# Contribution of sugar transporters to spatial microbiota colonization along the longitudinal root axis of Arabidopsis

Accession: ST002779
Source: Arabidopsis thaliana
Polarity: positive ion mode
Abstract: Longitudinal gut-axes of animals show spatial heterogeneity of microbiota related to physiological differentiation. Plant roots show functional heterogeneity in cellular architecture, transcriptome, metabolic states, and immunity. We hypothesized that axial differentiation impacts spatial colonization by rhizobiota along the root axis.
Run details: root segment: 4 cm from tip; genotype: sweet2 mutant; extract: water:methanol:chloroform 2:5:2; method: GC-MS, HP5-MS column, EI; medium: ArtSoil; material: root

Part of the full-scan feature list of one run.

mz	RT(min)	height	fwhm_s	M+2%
261.0	14.91	1.2e3	2	-
358.0	14.91	1.2e3	2	-
186.0	14.91	5.0e3	2	-
116.0	14.91	3.6e3	3	-
145.0	14.91	2.9e3	3	-
333.1	14.91	2.2e3	2	-
347.1	14.91	2.1e3	2	-
188.0	14.91	2.0e3	3	-
464.2	14.91	1.5e3	2	-
111.0	14.91	1.3e3	3	-
334.1	14.91	1.3e3	2	-
328.1	14.93	1.9e3	3	-
220.0	14.95	2.7e3	2	-
280.1	14.95	3.7e3	2	-
179.0	14.95	2.1e3	2	-
246.0	14.96	1.8e3	2	-
245.1	14.97	3.9e3	2	-
390.1	14.97	1.9e3	2	22
315.0	14.97	1.7e3	2	-
299.2	14.97	1.9e3	2	-
146.0	15.00	1.4e3	1	-
205.1	15.01	8.1e3	2	-
244.1	15.01	6.0e3	2	-
319.1	15.02	5.9e3	2	18
307.1	15.02	1.4e3	2	-
374.1	15.06	5.0e3	2	16
319.1	15.07	6.3e3	2	16
160.0	15.07	1.7e3	2	-
307.1	15.08	1.6e3	3	-
157.0	15.08	1.2e3	4	-
205.1	15.08	5.5e3	3	-
333.1	15.08	3.6e3	3	-
305.1	15.08	1.3e3	5	-
334.1	15.09	1.4e3	3	-
332.1	15.10	7.6e3	2	-
359.0	15.10	1.3e3	1	-
218.1	15.11	2.5e3	2	-
340.9	15.13	1.2e3	2	-
169.0	15.17	1.5e3	2	-
243.0	15.17	1.3e3	2	-
332.1	15.17	1.4e3	3	-
361.1	15.17	4.0e3	2	19
157.0	15.17	1.5e3	2	-
331.1	15.24	1.8e3	3	-
99.0	15.27	1.2e3	5	-
319.1	15.32	2.2e3	3	-
292.1	15.32	2.3e3	2	-
333.1	15.32	2.2e3	3	-
221.0	15.32	1.8e3	6	-
129.0	15.33	4.5e3	2	-
189.0	15.33	4.4e3	2	-
361.1	15.33	2.9e3	2	-
305.1	15.33	2.2e3	3	29
169.0	15.33	1.7e3	2	-
203.0	15.33	1.5e3	2	-
190.0	15.33	1.4e3	2	-
362.1	15.33	1.2e3	2	-
143.0	15.33	1.7e3	3	-
231.0	15.33	1.5e3	2	-
243.0	15.34	1.8e3	2	-
291.1	15.39	2.4e3	2	-
157.0	15.39	2.0e3	2	-
247.0	15.39	1.3e3	2	-
293.2	15.43	6.8e3	2	11
237.0	15.43	1.2e3	2	-
201.1	15.48	2.2e3	6	-
311.1	15.49	1.2e3	1	-
88.0	15.52	1.2e3	3	-
116.0	15.52	6.4e3	2	-
101.0	15.53	3.6e3	3	-
161.1	15.53	3.4e3	2	-
361.2	15.53	2.5e3	2	15
156.0	15.53	1.2e3	2	-
160.1	15.54	4.7e3	2	-
102.0	15.54	2.0e3	4	-
374.2	15.54	1.7e3	2	-
262.1	15.54	1.7e3	2	-
144.0	15.54	1.5e3	3	-
130.0	15.54	3.1e3	3	-
332.1	15.55	1.5e3	2	-
203.0	15.55	1.3e3	3	-
189.0	15.55	8.6e3	2	-
277.1	15.55	7.2e3	2	19
129.0	15.55	6.4e3	2	-
191.0	15.55	6.4e3	3	-
204.1	15.55	6.3e3	3	-
433.2	15.55	6.0e3	2	-
359.1	15.55	5.8e3	2	-
157.0	15.55	5.2e3	2	-
229.1	15.55	4.5e3	2	-
435.2	15.55	4.2e3	2	23
245.0	15.55	2.8e3	2	-
291.1	15.55	2.6e3	2	-
345.1	15.55	2.4e3	2	-
175.0	15.55	1.7e3	3	-
231.0	15.55	1.6e3	2	-
423.1	15.55	1.5e3	2	-
169.0	15.55	1.4e3	2	-
307.1	15.55	7.3e3	2	16
331.1	15.55	3.9e3	2	-
